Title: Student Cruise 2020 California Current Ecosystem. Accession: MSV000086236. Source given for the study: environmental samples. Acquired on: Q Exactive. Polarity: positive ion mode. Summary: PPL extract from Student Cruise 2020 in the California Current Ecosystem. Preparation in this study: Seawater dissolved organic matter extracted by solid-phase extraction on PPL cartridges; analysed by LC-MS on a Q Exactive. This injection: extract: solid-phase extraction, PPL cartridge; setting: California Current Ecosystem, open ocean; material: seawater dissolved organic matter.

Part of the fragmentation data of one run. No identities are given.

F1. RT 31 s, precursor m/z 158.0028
Peak m/z	intensity
158.0030	0.027
148.0182	0.012
130.0080	0.013
125.0027	1.000
111.9686	0.016
106.9924	0.830
98.0971	0.018
97.0081	0.568
78.9977	0.195

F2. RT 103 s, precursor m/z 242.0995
Peak m/z	intensity
242.0988	1.000
225.1235	0.041
224.1643	0.047
224.1255	0.089
224.0905	0.100
224.0545	0.058
196.1328	0.043
196.0961	0.063
194.1166	0.047
182.1166	0.098
178.0851	0.044
168.1013	0.065
164.1063	0.035
152.0702	0.034
151.0748	0.035
150.0906	0.081
150.0545	0.045
136.0753	0.046
110.0601	0.040
105.0700	0.035
100.0758	0.039
98.0599	0.037

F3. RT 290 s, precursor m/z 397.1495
Peak m/z	intensity
397.1471	1.000
380.1824	0.436
380.1319	0.599
379.1372	0.833
365.1302	0.431
362.1705	0.371
362.1249	0.476
361.1661	0.367
361.1280	0.566
347.1123	0.357
333.1344	0.495
319.1198	0.402
315.1234	0.376
301.1077	0.392
287.1282	0.407
273.1125	0.455
231.1012	0.346
227.1067	0.429
203.1066	0.351
185.0966	0.341
173.0961	0.365
158.0601	0.359

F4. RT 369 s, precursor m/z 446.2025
Peak m/z	intensity
411.1677	0.901
397.1508	0.714
393.1521	0.764
383.1746	0.443
379.1387	1.000
369.1552	0.408
365.1624	0.600
361.1284	0.495
351.1442	0.894
337.1286	0.479
333.1339	0.996
319.1177	0.852
315.1233	0.489
305.1387	0.577
301.1076	0.579
291.1233	0.532
287.1282	0.439
277.1075	0.441
273.1126	0.709
259.0968	0.415
245.1169	0.513
231.1013	0.580

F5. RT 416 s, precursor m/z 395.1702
Peak m/z	intensity
395.1739	1.000
378.1576	0.421
377.1573	0.589
363.1432	0.441
359.1474	0.359
345.1333	0.541
331.1542	0.455
317.1388	0.683
303.1230	0.407
299.1280	0.593
289.1440	0.398
285.1122	0.448
271.1328	0.480
257.1170	0.651
243.1383	0.434
243.1017	0.379
239.1072	0.402
229.1222	0.554
215.1069	0.479
173.0964	0.387
171.1167	0.450
119.0856	0.379

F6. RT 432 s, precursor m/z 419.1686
Peak m/z	intensity
403.1728	0.933
389.1614	0.746
375.1810	0.680
371.1483	0.798
361.1644	0.691
343.1541	1.000
325.1432	0.802
315.1585	0.618
311.1273	0.589
283.1325	0.737
241.1223	0.694
227.1067	0.619
223.1126	0.575
213.0910	0.589
173.0965	0.634
171.1165	0.615
161.0964	0.639
145.1012	0.759
119.0858	0.671
109.0649	0.687
105.0703	0.618
95.0497	0.692

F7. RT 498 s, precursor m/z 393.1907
Peak m/z	intensity
375.1811	0.789
361.1670	0.774
357.1689	0.567
343.1539	0.930
333.1709	0.586
315.1592	1.000
301.1441	0.682
297.1488	0.784
283.1331	0.803
273.1472	0.710
273.1133	0.584
269.1543	0.679
255.1378	0.779
241.1228	0.935
227.1425	0.565
227.1066	0.773
213.1275	0.715
213.0918	0.594
199.1114	0.661
157.1017	0.726
133.1014	0.575
109.0652	0.554

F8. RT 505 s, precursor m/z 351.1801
Peak m/z	intensity
351.1841	0.718
333.1693	0.731
319.1540	0.823
315.1961	0.475
301.1433	0.629
291.1593	0.489
273.1484	1.000
259.1330	0.675
259.0959	0.459
255.1381	0.545
245.1539	0.689
241.1232	0.551
231.1383	0.555
231.1020	0.653
227.1427	0.573
217.1221	0.458
213.1277	0.599
185.1324	0.593
171.1172	0.577
157.1012	0.472
145.1012	0.542
121.1015	0.654

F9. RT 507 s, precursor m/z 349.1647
Peak m/z	intensity
349.1632	1.000
331.1905	0.497
331.1537	0.413
317.1385	0.499
289.1440	0.408
285.1847	0.299
285.1481	0.279
271.1648	0.327
271.1331	0.453
257.1169	0.384
243.1380	0.514
229.1222	0.463
225.1277	0.297
215.1070	0.401
211.1120	0.347
197.1328	0.343
187.1121	0.358
185.0965	0.281
183.1166	0.324
171.1170	0.325
157.1016	0.323
145.1012	0.312

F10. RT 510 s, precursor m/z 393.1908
Peak m/z	intensity
375.1793	0.612
361.1660	0.835
343.1548	0.576
333.1704	0.620
315.1594	1.000
301.1440	0.668
297.1491	0.669
283.1334	0.667
273.1450	0.541
269.1526	0.544
259.1324	0.533
255.1377	0.987
241.1221	0.799
229.1227	0.505
227.1064	0.600
213.1270	0.586
199.1115	0.535
175.1118	0.522
173.0958	0.504
145.1015	0.517
135.0807	0.505
95.0860	0.531

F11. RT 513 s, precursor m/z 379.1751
Peak m/z	intensity
379.1730	1.000
361.2010	0.359
347.1488	0.518
329.1754	0.397
329.1379	0.377
319.1550	0.496
301.1803	0.501
301.1435	0.571
287.1285	0.650
269.1180	0.510
259.1327	0.483
245.1170	0.422
241.1221	0.641
227.1063	0.559
217.1221	0.406
213.1268	0.381
213.0915	0.410
185.0966	0.363
171.1167	0.415
159.1170	0.369
157.1014	0.433
145.1014	0.373

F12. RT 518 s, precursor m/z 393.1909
Peak m/z	intensity
393.1961	1.000
376.1823	0.368
375.1787	0.353
361.1662	0.517
343.1542	0.405
333.1709	0.412
315.1593	0.635
301.1442	0.517
297.1492	0.365
283.1330	0.493
273.1474	0.374
255.1378	0.526
241.1230	0.450
227.1419	0.372
213.1269	0.387
213.0915	0.328
209.1324	0.321
199.1115	0.361
171.1168	0.388
157.1011	0.327
107.0860	0.364
93.0705	0.329

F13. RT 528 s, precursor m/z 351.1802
Peak m/z	intensity
351.1839	0.538
333.2064	0.535
333.1693	0.516
319.1543	0.689
315.1961	0.999
301.1434	0.504
291.1596	0.533
287.2010	1.000
273.1486	0.676
259.1325	0.539
245.1173	0.470
241.1226	0.487
231.1379	0.517
213.1271	0.683
203.1061	0.558
185.1327	0.532
171.1169	0.503
159.1169	0.863
157.1015	0.533
145.1011	0.645
105.0703	0.467
95.0859	0.778

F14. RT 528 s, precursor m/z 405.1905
Peak m/z	intensity
405.1890	1.000
387.2170	0.147
387.1752	0.192
373.1631	0.185
345.1701	0.137
327.1597	0.194
313.1434	0.188
295.1324	0.140
285.1487	0.162
267.1382	0.175
253.1237	0.148
239.1064	0.146
225.1270	0.171
189.0908	0.167
187.1119	0.140
185.0958	0.137
173.0963	0.146
157.1015	0.165
137.0596	0.158
133.1015	0.136
119.0858	0.144
107.0859	0.139

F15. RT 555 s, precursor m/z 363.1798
Peak m/z	intensity
363.1788	1.000
345.2071	0.448
345.1687	0.392
331.1538	0.583
313.1436	0.470
303.1593	0.524
285.1847	0.410
285.1487	0.658
271.1332	0.514
257.1534	0.392
253.1225	0.438
243.1379	0.549
229.1225	0.582
225.1271	0.591
215.1071	0.416
211.1125	0.544
197.1326	0.425
193.1049	0.410
192.1017	0.448
173.0962	0.429
157.1015	0.402
119.0855	0.369

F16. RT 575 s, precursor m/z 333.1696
Peak m/z	intensity
333.1685	1.000
315.1960	0.993
315.1588	0.527
301.1436	0.764
297.1850	0.667
273.1490	0.958
259.1335	0.487
255.1381	0.720
241.1221	0.710
227.1425	0.521
227.1075	0.527
213.1274	0.767
199.1121	0.502
185.1328	0.547
173.1325	0.515
171.1168	0.685
157.1011	0.506
145.1010	0.514
135.1170	0.665
121.1013	0.489
119.0860	0.553
107.0860	0.534

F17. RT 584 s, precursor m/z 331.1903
Peak m/z	intensity
331.1902	1.000
313.1797	0.434
299.1651	0.268
299.1290	0.238
285.1849	0.318
271.1693	0.382
271.1331	0.445
257.1525	0.204
257.1168	0.200
253.1584	0.202
229.1232	0.202
225.1280	0.222
211.1120	0.286
197.1322	0.199
183.1167	0.225
157.1014	0.253
133.1012	0.293
119.0858	0.235
107.0860	0.198
95.0861	0.192
84.0814	0.207
81.0705	0.233

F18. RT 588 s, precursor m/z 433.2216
Peak m/z	intensity
397.1622	0.583
341.1758	0.597
219.1018	0.642
187.1122	0.638
177.0912	0.650
173.0967	0.769
161.0962	0.654
157.1015	0.759
145.1013	0.589
135.0806	0.618
133.1018	0.736
131.0857	0.601
121.1015	0.896
119.0856	1.000
109.0654	0.590
107.0859	0.967
105.0703	0.670
95.0861	0.838
95.0497	0.622
93.0705	0.592
83.0497	0.595
81.0704	0.781

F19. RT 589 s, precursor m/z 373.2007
Peak m/z	intensity
373.1994	1.000
355.1899	0.157
341.1747	0.182
341.1385	0.137
313.1801	0.235
313.1439	0.165
299.1284	0.130
295.1697	0.169
267.1378	0.135
225.1278	0.154
207.1382	0.150
171.1172	0.159
165.0913	0.198
151.0756	0.197
145.1012	0.176
137.0958	0.169
135.0807	0.134
133.1013	0.173
119.0858	0.176
109.1016	0.134
107.0858	0.132
105.0703	0.145

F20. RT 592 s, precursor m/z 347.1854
Peak m/z	intensity
347.1834	1.000
329.2112	0.213
329.1747	0.309
315.1589	0.511
287.1642	0.435
287.1276	0.239
273.1486	0.222
269.1533	0.298
255.1371	0.360
237.1276	0.208
227.1428	0.340
227.1070	0.252
213.1273	0.301
209.1329	0.216
185.1321	0.220
173.0961	0.216
171.1164	0.271
157.1011	0.228
145.1008	0.205
119.0859	0.217
107.0859	0.246
95.0861	0.207

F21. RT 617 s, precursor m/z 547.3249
Peak m/z	intensity
344.3522	1.000
187.1121	0.571
159.1169	0.526
157.1011	0.803
149.0964	0.593
147.0806	0.599
145.1016	0.778
138.0552	0.600
133.1013	0.850
126.0552	0.969
123.0811	0.616
121.1016	0.581
119.0860	0.590
109.1016	0.655
109.0654	0.794
107.0854	0.574
105.0706	0.668
95.0861	0.957
95.0496	0.802
93.0706	0.551
84.0451	0.730
81.0704	0.788

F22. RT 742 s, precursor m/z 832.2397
Peak m/z	intensity
451.7370	0.049
429.0879	0.073
418.9968	0.106
415.0367	0.110
373.0817	0.125
359.0280	0.288
355.0700	1.000
355.0263	0.064
344.9742	0.188
303.0201	0.103
299.0617	0.939
285.0097	0.321
283.0299	0.067
281.0502	0.105
268.9793	0.133
239.0951	0.543
227.0214	0.051
225.0430	0.208
221.0846	0.208
167.0552	0.331
149.0452	0.209
91.0579	0.666

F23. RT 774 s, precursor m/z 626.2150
Peak m/z	intensity
445.1202	0.030
429.0885	0.130
373.0803	0.134
371.1010	0.280
359.0282	0.358
355.0698	1.000
342.9968	0.028
341.0176	0.041
303.0200	0.104
299.0616	0.674
297.0823	0.065
285.0095	0.568
283.0301	0.060
281.0509	0.105
268.9782	0.153
227.0221	0.086
225.0428	0.341
223.0635	0.433
167.0553	0.105
149.0448	0.074
114.0736	0.033
91.0578	0.578

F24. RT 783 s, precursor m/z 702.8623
Peak m/z	intensity
430.9137	0.053
362.9262	0.210
294.9389	0.048
226.9514	1.000
158.9641	0.388
90.9771	0.289

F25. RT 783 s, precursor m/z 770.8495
Peak m/z	intensity
430.9136	0.164
415.8571	0.016
362.9260	0.314
294.9393	0.049
290.0053	0.013
226.9515	1.000
184.0733	0.029
182.2147	0.015
158.9642	0.339
95.0499	0.012
91.9529	0.019
91.9482	0.019
90.9771	0.249
